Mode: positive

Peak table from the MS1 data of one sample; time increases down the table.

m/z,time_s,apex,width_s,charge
269.813,3216,9.3e3,18,-
609.270,3217,1.7e4,13,-
686.484,3217,1.5e4,74,-
777.233,3217,1.0e4,13,-
827.563,3217,9.3e3,17,-
235.165,3221,2.6e4,27,-
309.997,3221,2.5e4,25,-
1139.620,3221,1.4e4,28,-
1318.756,3221,1.3e4,48,-
540.447,3221,1.3e4,30,-
1107.673,3221,1.2e4,36,-
539.605,3221,1.2e4,25,-
926.266,3221,9.5e3,13,-
599.409,3222,4.2e4,17,1
826.559,3222,2.1e4,18,-
999.288,3222,1.3e4,15,-
617.420,3222,1.1e4,13,-
1121.732,3222,9.1e3,49,-
308.000,3224,2.7e4,22,-
189.018,3224,1.5e4,32,-
117.589,3224,1.4e4,65,-
828.576,3226,1.4e4,89,-
188.019,3227,2.4e4,15,-
266.232,3227,1.4e4,105,-
1443.407,3227,1.0e4,54,-
628.499,3229,1.3e4,27,-
1372.382,3229,9.7e3,20,-
1445.401,3229,9.2e3,47,-
379.047,3229,8.8e3,49,-
726.377,3232,1.4e4,20,-
561.818,3234,2.1e4,49,-
1295.760,3234,1.2e4,13,-
377.047,3234,1.0e4,24,-
493.117,3236,3.6e4,67,-
1140.699,3236,9.9e3,27,-
223.483,3236,9.3e3,19,-
378.048,3237,8.6e3,62,-
803.563,3241,8.9e3,36,-
1060.513,3243,1.2e4,56,-
818.914,3243,9.5e3,26,-
381.035,3244,3.8e4,26,-
925.272,3244,1.1e4,35,-
1089.522,3244,9.4e3,12,-
710.483,3244,8.5e3,22,-
376.021,3246,1.4e4,26,-
1123.507,3246,8.9e3,19,-
723.436,3246,8.5e3,9,-
380.028,3248,2.8e4,31,-
1139.619,3248,9.7e3,21,-
309.997,3249,2.4e4,14,-
584.473,3249,1.2e4,31,-
188.021,3249,1.2e4,7,-
588.470,3249,1.1e4,21,-
1140.571,3249,1.1e4,38,-
767.551,3253,4.4e4,26,-
235.185,3253,1.3e4,60,-
1444.403,3253,9.0e3,41,-
771.503,3255,2.4e4,19,1
766.532,3255,1.5e4,9,-
772.594,3255,9.4e3,26,-
308.000,3256,3.2e4,29,-
587.467,3256,2.5e4,24,-
235.165,3256,1.7e4,49,-
1317.754,3256,1.5e4,97,-
766.509,3256,1.1e4,22,1
1357.793,3256,1.1e4,15,-
117.590,3258,1.3e4,90,-
1062.510,3258,1.0e4,66,-
282.279,3260,2.9e4,10,-
561.818,3260,2.0e4,14,-
562.846,3260,9.7e3,54,-
188.019,3261,2.5e4,39,-
850.252,3261,1.6e4,87,-
496.421,3261,1.1e4,43,-
378.018,3261,1.1e4,12,-
266.232,3263,1.1e4,17,-
726.390,3263,8.5e3,14,-
561.818,3265,1.9e4,36,-
282.279,3267,4.2e4,10,1
381.035,3268,3.9e4,10,-
926.585,3268,1.4e4,16,-
1085.695,3268,8.8e3,45,-
309.998,3270,2.6e4,38,-
628.499,3270,1.1e4,22,-
1139.693,3270,8.5e3,9,-
266.232,3272,1.4e4,14,-
1134.747,3272,1.1e4,57,-
842.673,3275,4.7e4,59,1
378.018,3275,1.2e4,26,-
188.019,3277,2.2e4,31,-
802.560,3277,1.7e4,104,-
1088.520,3277,1.1e4,48,-
733.478,3277,8.6e3,14,-
731.462,3279,9.9e3,43,-
562.363,3279,9.7e3,36,-
852.250,3279,8.5e3,45,-
940.606,3280,9.0e3,26,-
997.766,3280,9.0e3,12,-
584.473,3282,1.2e4,17,-
934.627,3282,8.9e3,10,-
864.655,3286,1.1e4,38,-
842.654,3286,9.1e3,36,-
726.377,3287,1.2e4,26,-
934.648,3289,4.6e4,26,1
885.553,3289,3.2e4,81,-
939.604,3289,1.5e4,21,-
117.590,3289,1.2e4,74,-
845.692,3289,9.6e3,52,-
710.484,3291,8.4e3,16,-
540.447,3292,1.3e4,12,-
570.509,3292,1.0e4,17,-
1140.579,3292,8.9e3,16,-
844.690,3294,1.6e4,69,-
266.232,3294,1.3e4,21,-
1146.754,3294,8.6e3,31,-
1118.654,3296,1.3e4,105,-
777.233,3296,8.5e3,31,-
1039.491,3298,1.5e4,11,-
1121.732,3298,1.2e4,21,-
724.491,3298,9.3e3,21,-
376.022,3303,5.0e4,10,-
189.018,3303,4.3e4,16,-
378.018,3303,4.1e4,10,-
469.354,3303,3.2e4,52,-
117.590,3303,2.0e4,21,-
117.590,3303,1.8e4,42,-
117.590,3303,1.4e4,70,-
376.051,3303,1.3e4,17,-
311.994,3305,4.4e4,8,-
641.271,3305,4.3e4,26,-
188.017,3305,3.8e4,13,1
188.016,3305,3.5e4,13,1
304.636,3305,2.9e4,13,-
188.021,3305,2.6e4,18,-
189.015,3305,2.2e4,11,-
551.330,3305,1.2e4,18,-
1102.771,3305,9.9e3,30,-
546.279,3306,3.5e4,12,-
380.022,3306,3.3e4,11,1
811.901,3306,3.1e4,21,-
405.447,3306,2.7e4,26,-
834.911,3306,2.6e4,21,-
552.355,3306,2.5e4,11,-
579.270,3306,2.2e4,17,-
556.607,3306,1.9e4,9,3
405.459,3306,1.9e4,12,-
304.628,3306,1.4e4,9,-
236.177,3306,1.2e4,11,-
189.020,3306,1.2e4,16,-
608.267,3306,1.1e4,32,-
311.001,3308,5.9e4,8,-
304.634,3308,4.5e4,13,-
405.196,3308,3.6e4,24,-
610.306,3308,2.9e4,23,-
379.034,3308,2.5e4,15,-
1080.221,3308,2.5e4,18,3
818.396,3308,2.2e4,11,2
405.209,3308,2.2e4,8,-
818.368,3308,1.8e4,18,-
541.262,3308,1.7e4,11,-
553.262,3308,1.7e4,12,-
189.017,3308,1.7e4,59,-
223.488,3308,1.1e4,18,-
405.469,3308,8.5e3,18,-
1360.763,3309,5.9e4,29,2
640.287,3309,2.2e4,17,-
834.409,3311,4.0e4,17,-
188.020,3311,3.9e4,8,-
304.648,3311,3.1e4,8,-
570.326,3311,3.0e4,20,-
378.047,3311,2.5e4,16,-
642.277,3311,1.6e4,8,-
810.455,3312,3.3e4,25,-
811.440,3312,2.8e4,21,-
153.998,3312,1.1e4,5,-
609.229,3314,1.4e4,15,-
550.837,3314,1.1e4,24,-
265.953,3317,3.8e4,9,-
311.988,3317,2.5e4,18,-
534.937,3317,1.9e4,11,-
309.986,3317,1.6e4,11,-
154.997,3317,1.1e4,9,-
308.997,3319,1.7e4,17,-
1125.611,3319,8.7e3,11,-
267.951,3320,4.8e4,6,-
269.947,3322,1.1e4,8,-
812.402,3322,8.5e3,12,-
818.436,3322,8.5e3,31,-
154.997,3323,1.1e4,17,-
311.992,3325,2.6e4,8,-
154.000,3328,2.8e4,6,-
553.262,3328,1.8e4,7,-
154.999,3328,1.7e4,25,-
810.980,3328,1.1e4,9,-
309.986,3329,1.7e4,10,-
235.179,3334,5.2e4,13,-
376.032,3334,1.5e4,24,-
203.097,3336,1.2e4,16,-
405.712,3336,1.2e4,31,-
810.827,3336,1.0e4,9,-
154.000,3338,2.8e4,21,-
309.986,3338,1.8e4,10,-
811.459,3338,1.4e4,25,-
811.404,3339,5.3e4,18,-
1124.725,3339,1.2e4,37,-
818.377,3339,9.3e3,24,-
155.000,3339,9.1e3,7,-
1102.674,3342,5.8e4,9,-
541.282,3342,4.1e4,13,-
154.001,3342,3.7e4,7,-
269.948,3342,2.4e4,42,-
553.263,3342,1.8e4,9,-
497.747,3342,1.6e4,9,-
540.622,3342,1.3e4,10,-
555.308,3342,1.2e4,9,-
812.920,3342,1.2e4,27,-
810.478,3342,1.2e4,15,1
1101.556,3342,1.1e4,31,1
819.919,3342,9.2e3,24,-
625.266,3342,9.0e3,12,-
282.003,3342,8.7e3,13,-
810.339,3344,5.4e4,13,2
1101.633,3344,3.4e4,45,-
405.210,3344,3.0e4,12,-
609.230,3344,2.2e4,16,-
534.938,3344,2.0e4,12,-
154.999,3344,2.0e4,15,-
608.267,3344,1.4e4,12,-
626.346,3344,1.4e4,17,-
405.219,3344,1.3e4,15,-
541.617,3344,1.1e4,4,-
642.276,3344,1.1e4,24,-
1102.779,3344,9.2e3,24,-
541.275,3344,8.9e3,10,-
154.001,3345,2.8e4,9,-
235.183,3347,4.6e4,6,-
154.997,3348,1.4e4,9,-
826.411,3348,1.2e4,13,-
551.330,3348,1.1e4,9,-
267.945,3348,1.1e4,13,-
223.488,3348,9.4e3,25,-
818.398,3350,8.5e3,12,-
309.986,3354,1.5e4,12,-
811.902,3357,2.6e4,25,-
235.176,3359,4.5e4,31,-
304.634,3359,4.1e4,9,-
405.199,3359,4.0e4,6,2
312.998,3359,3.7e4,9,-
534.937,3359,2.5e4,9,-
376.028,3359,2.4e4,6,-
1080.888,3359,2.4e4,22,-
811.878,3359,2.4e4,9,-
657.265,3359,2.0e4,11,-
267.948,3359,1.8e4,6,-
1495.793,3359,1.8e4,16,-
376.043,3359,1.3e4,36,-
550.836,3359,1.2e4,10,-
203.096,3359,1.2e4,10,-
551.330,3359,1.2e4,4,-
642.274,3359,1.1e4,11,-
625.247,3359,9.9e3,7,-
1335.873,3359,9.6e3,58,-
819.372,3359,9.5e3,15,-
555.307,3359,9.4e3,9,-
405.709,3359,8.8e3,18,-
307.989,3360,2.4e4,17,-
810.324,3360,9.2e3,14,-
265.949,3366,8.8e3,13,-
818.899,3368,1.7e4,12,-
551.352,3369,5.4e4,12,2
312.998,3369,4.8e4,25,-
380.032,3369,4.6e4,45,-
1115.556,3369,3.6e4,15,-
311.992,3369,3.3e4,25,-
1101.617,3369,2.8e4,18,-
570.325,3369,2.7e4,15,-
307.989,3369,2.5e4,9,-
154.001,3369,2.5e4,15,-
304.646,3369,2.4e4,24,-
153.998,3369,1.8e4,21,-
308.997,3369,1.8e4,12,-
611.265,3369,1.5e4,16,-
550.853,3369,1.4e4,27,-
203.096,3369,1.2e4,13,-
1124.724,3369,1.2e4,12,-
819.917,3369,1.1e4,22,-
1123.052,3369,1.1e4,18,-
812.403,3369,1.0e4,15,-
304.629,3369,1.0e4,15,-
541.282,3371,3.2e4,31,-
309.986,3371,1.5e4,13,-
818.377,3371,1.1e4,16,-
313.992,3372,1.8e4,22,-
829.891,3372,8.6e3,13,-
608.274,3375,2.3e4,22,-
154.001,3375,2.2e4,9,-
405.712,3375,1.3e4,9,-
1217.518,3375,9.6e3,22,-
154.002,3380,9.4e3,24,-
1102.564,3380,9.2e3,12,-
610.274,3381,5.3e4,13,-
811.902,3381,3.2e4,12,-
1104.706,3381,2.7e4,7,-
609.230,3381,2.2e4,31,-
579.270,3381,2.1e4,6,-
818.898,3381,1.6e4,4,-
645.266,3381,9.1e3,7,-
811.342,3383,1.6e4,36,-
1080.218,3383,1.3e4,12,-
834.393,3383,9.1e3,15,-
613.276,3383,8.5e3,12,-
153.998,3393,1.5e4,12,-
236.182,3395,1.6e4,10,-
265.954,3396,4.3e4,10,1
1102.617,3396,1.5e4,22,-
154.997,3396,1.3e4,10,-
405.698,3396,1.2e4,22,-
154.001,3398,9.8e3,18,-
312.998,3399,3.2e4,12,-
154.001,3399,1.8e4,9,-
307.989,3402,2.2e4,9,-
1495.783,3402,1.5e4,31,-
311.992,3404,2.9e4,13,-
154.997,3404,1.1e4,15,-
818.870,3404,9.7e3,13,-
153.998,3405,1.4e4,15,-
843.456,3405,1.1e4,36,-
551.352,3407,5.0e4,10,-
541.282,3407,4.6e4,12,-
610.274,3407,3.8e4,16,-
834.911,3407,3.7e4,13,-
154.001,3407,3.3e4,10,-
612.290,3407,3.3e4,16,-
1080.891,3407,3.0e4,9,-
810.477,3407,2.2e4,13,2
405.451,3407,2.1e4,19,-
405.219,3407,1.5e4,9,-
642.275,3407,1.5e4,18,-
545.944,3407,1.4e4,15,-
811.942,3407,1.4e4,16,-
405.470,3407,1.4e4,22,-
829.390,3407,1.4e4,22,-
562.345,3407,1.3e4,10,-
641.289,3407,1.0e4,9,-
609.324,3407,9.6e3,16,-
223.488,3408,9.8e3,12,-
376.033,3411,2.0e4,13,-
818.397,3411,1.5e4,15,1
405.702,3411,9.9e3,12,-
265.949,3411,9.9e3,7,-
534.937,3412,2.4e4,13,-
626.345,3412,1.2e4,25,-
